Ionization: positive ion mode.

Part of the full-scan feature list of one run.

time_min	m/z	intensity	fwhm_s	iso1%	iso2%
17.13	728.686	3.1e1	5	-	-
17.14	549.523	4.6e1	4	-	-
17.14	613.551	3.8e1	8	-	-
17.14	673.647	3.2e1	6	-	-
17.14	393.300	2.4e1	3	-	-
17.14	265.963	1.9e1	9	-	-
17.14	421.342	1.8e1	5	-	-
17.14	226.949	1.8e1	5	-	-
17.15	573.502	4.7e1	4	-	-
17.15	700.649	4.3e1	3	-	-
17.15	698.651	3.3e1	12	-	-
17.15	521.480	3.0e1	4	-	-
17.15	415.303	2.2e1	11	-	-
17.15	408.359	1.9e1	5	-	-
17.15	719.728	1.3e1	4	-	-
17.16	391.293	3.2e1	5	-	-
17.16	529.430	2.1e1	7	-	-
17.17	537.509	4.9e1	4	-	-
17.17	706.516	3.2e1	5	-	-
17.17	710.707	3.0e1	3	-	-
17.17	722.520	2.3e1	5	-	-
17.17	556.466	2.1e1	4	-	-
17.17	464.416	1.5e1	6	-	-
17.17	591.571	5.5e1	7	-	-
17.17	494.461	3.2e1	5	-	-
17.17	712.680	2.8e1	11	-	-
17.17	733.522	2.7e1	3	-	-
17.17	509.478	2.3e1	7	-	-
17.17	422.352	2.3e1	6	-	-
17.18	629.576	5.2e1	12	-	-
17.18	701.419	5.1e1	5	-	-
17.18	637.651	4.9e1	13	-	-
17.18	718.704	4.4e1	3	-	-
17.18	696.520	4.3e1	4	-	-
17.18	489.373	4.2e1	4	-	-
17.18	557.472	3.9e1	12	-	-
17.18	731.508	3.0e1	3	-	-
17.18	845.644	3.0e1	3	-	-
17.18	519.456	2.8e1	5	-	-
17.18	1347.873	2.8e1	5	-	-
17.18	657.605	2.7e1	3	-	-
17.18	526.430	2.5e1	3	-	-
17.18	512.417	2.0e1	6	-	-
17.18	1348.905	1.9e1	4	-	-
17.19	401.290	5.2e1	5	-	-
17.19	623.612	5.1e1	6	-	-
17.19	737.544	5.0e1	5	-	-
17.19	575.533	4.5e1	3	-	-
17.19	672.642	4.4e1	4	-	-
17.19	438.390	2.1e1	8	-	-
17.19	541.435	1.8e1	4	-	-
17.20	399.311	5.6e1	8	-	-
17.20	509.490	2.4e1	10	-	-
17.20	265.969	2.4e1	6	-	-
17.20	708.752	2.1e1	3	-	-
17.20	380.338	1.9e1	10	-	-
17.20	791.525	1.8e1	5	-	-
17.20	407.332	1.6e1	8	-	-
17.20	469.446	1.4e1	4	-	-
17.21	536.520	5.7e1	10	-	-
17.21	668.620	4.6e1	4	-	-
17.21	146.986	3.7e1	6	-	-
17.21	721.734	2.4e1	5	-	-
17.21	493.446	2.1e1	5	-	-
17.21	530.463	1.8e1	5	-	-
17.21	124.088	1.5e1	3	-	-
17.22	688.671	5.6e1	3	-	-
17.22	631.595	5.1e1	3	-	-
17.22	574.527	5.0e1	4	-	-
17.22	419.318	4.6e1	7	-	-
17.22	355.285	3.6e1	3	-	-
17.22	844.650	3.2e1	8	-	-
17.22	313.239	2.4e1	3	-	-
17.22	477.418	1.4e1	9	-	-
17.23	443.340	5.5e1	9	-	-
17.23	526.533	5.1e1	13	-	-
17.23	586.523	4.8e1	5	-	-
17.23	721.578	4.8e1	3	-	-
17.23	473.361	3.0e1	8	-	-
17.23	539.539	4.4e1	4	-	-
17.23	560.513	3.9e1	7	-	-
17.23	505.449	2.8e1	13	-	-
17.23	542.568	2.2e1	4	-	-
17.23	731.715	2.0e1	6	-	-
17.24	429.313	3.9e1	13	-	-
17.24	535.507	3.7e1	5	-	-
17.24	445.319	3.3e1	8	-	-
17.24	331.205	1.6e1	7	-	-
17.25	666.680	4.6e1	4	-	-
17.25	532.485	3.4e1	8	-	-
17.25	273.163	3.0e1	6	-	-
17.25	422.363	2.0e1	4	-	-
17.26	565.550	4.7e1	3	-	-
17.26	714.659	4.7e1	4	-	-
17.26	654.645	4.6e1	5	-	-
17.26	102.129	3.6e1	21	-	-
17.26	639.650	3.0e1	5	-	-
17.26	598.629	2.6e1	4	-	-
17.26	478.444	1.4e1	5	-	-
17.27	702.671	5.0e1	4	-	-
17.27	481.440	1.3e1	4	-	-
17.28	599.519	5.1e1	6	-	-
17.28	657.594	3.8e1	5	-	-
17.28	698.224	2.2e1	6	-	-
17.28	495.471	1.9e1	8	-	-
17.28	577.413	1.9e1	5	-	-
17.28	685.217	1.9e1	6	-	-
17.28	357.260	5.2e1	9	-	-
17.28	631.585	4.8e1	7	-	-
17.28	629.579	4.2e1	3	-	-
17.28	659.621	3.8e1	3	-	-
17.28	520.491	3.4e1	5	-	-
17.28	489.343	2.8e1	4	-	-
17.28	438.385	2.6e1	4	-	-
17.28	513.411	1.5e1	8	-	-
17.29	645.615	5.0e1	3	-	-
17.29	587.525	4.2e1	10	-	-
17.29	498.509	3.1e1	7	-	-
17.29	519.461	2.9e1	4	-	-
17.29	686.200	1.2e1	7	-	-
17.29	229.139	1.0e1	4	-	-
17.30	642.595	5.4e1	7	-	-
17.30	597.618	3.9e1	7	-	-
17.30	494.469	3.3e1	4	-	-
17.30	732.718	2.7e1	6	-	-
17.30	149.932	1.5e1	4	-	-
17.30	124.088	1.1e1	5	-	-
17.31	617.577	5.5e1	10	-	-
17.31	672.633	5.4e1	9	69	-
17.31	487.375	4.1e1	9	-	-
17.31	507.458	3.0e1	3	-	-
17.31	103.957	2.7e1	10	-	-
17.31	542.564	2.4e1	6	-	-
17.31	504.445	2.1e1	7	-	-
17.31	515.427	1.9e1	3	-	-
17.32	614.544	5.4e1	3	-	-
17.32	313.240	3.2e1	4	-	-
17.32	129.990	2.5e1	19	-	-
17.32	698.211	1.3e1	5	-	-
17.32	737.502	1.2e1	5	-	-
17.33	637.630	5.0e1	5	-	-
17.33	508.484	4.4e1	9	-	-
17.33	665.680	4.2e1	7	-	-
17.33	546.503	3.7e1	5	-	-
17.33	521.474	3.2e1	2	-	-
17.33	544.484	2.8e1	4	-	-
17.33	558.499	2.6e1	3	-	-
17.33	703.554	2.5e1	5	-	-
17.33	497.486	1.5e1	3	-	-
17.33	475.393	1.1e1	4	-	-
17.34	700.660	5.3e1	6	-	-
17.34	553.548	5.2e1	11	-	-
17.34	692.695	5.2e1	5	-	-
17.34	520.479	3.6e1	2	-	-
17.34	719.555	3.4e1	6	-	-
17.34	691.693	3.3e1	6	-	-
17.34	102.092	2.9e1	27	-	-
17.34	265.968	2.7e1	4	-	-
17.34	707.503	1.9e1	4	-	-
17.34	158.964	1.6e1	11	-	-
17.34	551.530	5.0e1	9	-	-
17.34	670.623	4.2e1	6	-	-
17.34	569.585	3.5e1	6	-	-
17.34	584.612	3.4e1	8	-	-
17.34	533.490	3.1e1	6	-	-
17.34	671.614	2.9e1	8	-	-
17.34	667.685	2.7e1	5	-	-
17.34	715.190	1.0e1	5	-	-
17.35	572.515	5.3e1	13	-	-
17.35	510.501	4.6e1	8	-	-
17.35	691.680	4.2e1	4	-	-
17.35	517.430	3.6e1	5	-	-
17.35	585.520	2.9e1	6	-	-
17.35	511.507	2.6e1	6	-	-
17.35	533.373	2.3e1	4	-	-
17.36	357.268	4.5e1	5	-	-
17.36	675.660	4.4e1	6	-	-
17.36	429.321	3.1e1	6	-	-
17.36	523.501	2.8e1	3	-	-
17.36	697.626	1.9e1	4	-	-
17.37	563.537	5.1e1	5	-	-
17.37	589.542	4.5e1	4	-	-
17.37	763.533	4.2e1	6	-	-
17.37	766.550	1.6e1	5	-	-
17.37	768.738	1.4e1	5	-	-
17.37	439.400	1.1e1	3	-	-
17.38	600.543	5.4e1	4	-	-
17.38	524.513	5.2e1	5	-	-
17.38	694.692	4.4e1	5	-	-
17.38	549.521	4.3e1	4	-	-
17.38	684.641	3.5e1	4	-	-
17.38	504.454	2.4e1	5	-	-
17.38	671.641	2.3e1	5	-	-
17.39	443.338	4.1e1	6	-	-
17.39	692.493	1.5e1	4	-	-
17.39	522.498	5.3e1	10	-	-
17.39	573.509	4.6e1	11	-	-
17.39	649.652	4.5e1	5	-	-
17.39	217.106	4.1e1	12	-	-
17.39	691.518	3.6e1	4	-	-
17.39	559.494	3.5e1	13	-	-
17.39	509.468	3.0e1	4	-	-
17.39	492.442	2.2e1	4	-	-
17.40	565.544	5.4e1	9	-	-
17.40	637.641	4.8e1	3	-	-
17.40	587.523	4.8e1	5	-	-
17.40	747.547	2.3e1	3	-	-
17.41	601.536	5.6e1	10	-	-
17.41	549.508	4.8e1	6	-	-
17.41	537.511	4.5e1	15	-	-
17.41	643.576	4.3e1	12	-	-
17.41	615.556	4.2e1	7	-	-
17.41	487.367	3.6e1	6	-	-
17.41	496.481	2.8e1	4	-	-
17.41	488.404	2.0e1	7	-	-
17.42	751.539	4.7e1	6	-	-
17.42	561.505	4.6e1	7	-	-
17.42	586.521	4.2e1	4	-	-
17.42	589.547	4.2e1	2	-	-
17.42	525.520	3.5e1	17	-	-
17.42	708.715	3.3e1	5	-	-
17.42	795.542	1.4e1	4	-	-
17.43	617.582	5.3e1	9	-	-
17.43	546.507	4.3e1	5	-	-
17.43	694.489	4.1e1	5	-	-
17.43	657.592	4.0e1	7	-	-
17.43	641.577	3.9e1	4	-	-
17.43	651.659	3.3e1	4	-	-
17.43	726.671	2.4e1	6	-	-
17.43	761.605	2.4e1	7	-	-
17.43	124.092	1.1e1	6	-	-
17.44	633.595	5.5e1	3	-	-
17.44	413.273	4.2e1	4	-	-
17.44	736.548	1.6e1	3	-	-
17.44	664.448	1.5e1	7	-	-
17.45	654.582	4.6e1	4	-	-
17.45	357.258	4.1e1	10	-	-
17.45	655.591	3.4e1	6	-	-
17.45	520.481	3.4e1	7	-	-
17.45	443.330	3.0e1	4	-	-
17.45	518.463	2.9e1	6	-	-
17.45	259.156	8.1e0	5	-	-
17.45	534.504	5.1e1	17	-	-
17.45	600.530	5.1e1	3	-	-
17.45	512.520	3.6e1	7	-	-
17.45	685.435	3.2e1	3	-	-
17.45	158.966	2.1e1	8	-	-
17.45	533.359	1.6e1	7	-	-
17.45	738.737	1.6e1	5	-	-
17.46	401.290	3.9e1	5	-	-
17.46	521.478	3.4e1	7	-	-
17.46	639.561	2.9e1	5	-	-
17.46	746.730	2.2e1	4	-	-
17.46	621.439	2.0e1	8	-	-
17.47	633.609	5.3e1	4	-	-
17.47	751.526	5.2e1	6	-	-
17.47	685.643	4.5e1	5	-	-
17.47	546.499	4.5e1	6	-	-
17.47	663.470	4.3e1	11	-	-
17.47	677.677	3.6e1	8	-	-
17.47	570.481	3.3e1	7	-	-
17.47	681.701	3.0e1	3	-	-
17.48	702.670	5.6e1	3	-	-
17.48	563.529	5.1e1	9	-	-
17.48	522.509	4.5e1	5	-	-
17.48	629.563	4.1e1	6	-	-
17.48	701.664	4.1e1	5	-	-
17.48	643.587	3.5e1	4	-	-
17.49	704.700	5.5e1	7	-	-
17.49	688.656	5.5e1	4	-	-
17.49	560.513	5.4e1	13	-	-
17.49	638.658	5.3e1	5	-	-
17.49	551.521	4.7e1	3	-	-
17.49	102.126	3.2e1	9	-	-
17.49	691.693	3.0e1	8	-	-
17.49	506.458	2.9e1	10	-	-
17.49	406.332	2.6e1	7	-	-
17.49	505.441	2.4e1	11	-	-
17.49	542.577	2.4e1	9	-	-
17.49	747.558	2.2e1	6	-	-
17.49	355.292	1.8e1	6	-	-
17.50	704.683	5.0e1	5	-	-
17.50	686.643	4.6e1	7	-	-
17.50	716.678	4.2e1	4	-	-
17.50	569.585	3.9e1	7	-	-
17.50	508.483	3.9e1	7	-	-
17.50	587.537	3.7e1	5	-	-
17.50	689.670	3.3e1	5	-	-
17.50	498.514	2.8e1	5	-	-
17.50	136.021	1.2e1	5	-	-
17.50	645.601	4.8e1	7	-	-
17.50	716.694	4.0e1	6	-	-
17.50	680.704	3.9e1	5	-	-
17.50	519.463	3.3e1	4	-	-
17.50	313.233	2.8e1	4	-	-
17.50	415.298	2.1e1	6	-	-
17.50	482.479	1.9e1	6	-	-
17.51	575.526	5.5e1	5	-	-
17.51	524.522	5.4e1	15	-	-
17.51	493.448	2.4e1	7	-	-
17.51	778.723	1.3e1	4	-	-
17.52	553.546	5.4e1	6	-	-
17.52	698.663	3.4e1	4	-	-
17.52	313.241	2.7e1	4	-	-
17.52	708.505	2.3e1	4	-	-
17.52	596.496	2.3e1	4	-	-
17.52	391.294	2.0e1	5	-	-
17.52	758.727	1.7e1	5	-	-
17.52	393.300	1.4e1	5	-	-
17.53	522.495	5.5e1	9	-	-
17.53	574.535	5.4e1	8	-	-
17.53	635.631	5.2e1	5	-	-
17.53	706.705	4.2e1	7	-	-
17.53	546.490	4.1e1	6	-	-
17.53	573.510	3.7e1	6	-	-
17.53	599.526	3.6e1	11	-	-
17.53	468.423	3.1e1	5	-	-
17.53	544.480	2.6e1	7	-	-
17.53	480.462	2.1e1	5	-	-
17.53	124.088	1.9e1	4	-	-
17.54	637.626	5.6e1	5	-	-
17.54	588.554	5.4e1	5	-	-
17.54	563.533	5.2e1	10	-	-
17.54	586.518	4.9e1	7	-	-
17.54	702.685	4.8e1	14	-	-
17.54	512.512	3.7e1	6	-	-
17.54	557.469	2.8e1	3	-	-
17.54	597.504	2.7e1	4	-	-
17.54	509.474	2.5e1	10	-	-
17.54	739.675	1.3e1	5	-	-
17.55	614.560	4.7e1	9	-	-
17.55	585.509	3.8e1	9	-	-
17.55	611.630	3.8e1	5	-	-
17.55	525.508	3.1e1	6	-	-
17.56	625.638	3.7e1	7	-	-
17.56	407.340	1.3e1	4	-	-
17.56	696.656	4.1e1	11	-	-
17.56	496.475	3.6e1	10	-	-
17.56	487.374	2.9e1	8	-	-
17.56	507.452	2.8e1	4	-	-
17.56	724.692	2.7e1	5	-	-
17.56	653.562	2.2e1	4	-	-
17.56	495.468	2.2e1	4	-	-
17.56	504.451	1.7e1	7	-	-
17.56	421.343	1.3e1	4	-	-
17.57	357.262	4.6e1	10	-	-
17.57	586.529	4.1e1	4	-	-
17.57	679.686	3.6e1	3	-	-
17.57	559.498	3.2e1	3	-	-
17.57	583.606	3.0e1	6	-	-
17.57	541.544	2.8e1	7	-	-
17.58	639.664	3.6e1	2	-	-
17.58	399.314	3.2e1	10	-	-
17.58	528.541	2.8e1	3	-	-
17.58	415.307	2.1e1	8	-	-
17.58	529.439	2.1e1	7	-	-
17.58	760.606	1.5e1	3	-	-
17.59	102.130	5.2e1	6	-	-
17.59	546.497	3.8e1	6	-	-
17.59	768.726	1.6e1	4	-	-
17.60	623.628	5.3e1	5	-	-
17.60	401.291	4.8e1	6	-	-
17.60	686.627	4.5e1	5	-	-
17.60	445.317	4.2e1	5	-	-
17.60	571.493	3.4e1	2	-	-
17.60	764.553	3.3e1	4	-	-
17.60	747.566	2.1e1	3	-	-
17.60	719.720	1.6e1	4	-	-
17.61	538.541	5.7e1	4	-	-
17.61	685.441	4.2e1	4	-	-
17.61	633.613	3.6e1	3	-	-
17.61	141.139	2.3e1	3	-	-
17.61	656.616	4.6e1	6	-	-
17.61	524.513	4.5e1	3	-	-
17.61	533.473	3.1e1	5	-	-
17.62	467.108	5.6e1	4	-	-
17.62	430.920	5.6e1	7	-	-
17.62	751.535	3.4e1	10	-	-
17.62	145.984	3.3e1	11	-	-
17.62	731.694	3.0e1	9	-	-
17.63	693.659	4.0e1	3	-	-
17.63	671.623	3.7e1	3	-	-
17.63	694.709	3.6e1	9	-	-
17.63	558.486	3.1e1	4	-	-
17.63	512.526	3.0e1	5	-	-
17.63	532.482	2.9e1	5	-	-
17.63	557.474	2.8e1	6	-	-
17.63	406.340	2.7e1	3	-	-
17.63	619.468	2.4e1	5	-	-
17.63	469.926	2.2e1	4	-	-
17.63	482.472	1.6e1	3	-	-
17.64	565.534	4.2e1	4	-	-
17.64	539.522	4.0e1	4	-	-
17.64	547.504	3.8e1	4	-	-
17.64	691.494	2.0e1	4	-	-
17.65	750.534	5.1e1	9	-	-
17.65	526.540	4.7e1	4	-	-
17.65	688.665	4.6e1	5	-	-
17.65	708.524	3.1e1	3	-	-
17.65	498.893	2.6e1	3	-	-
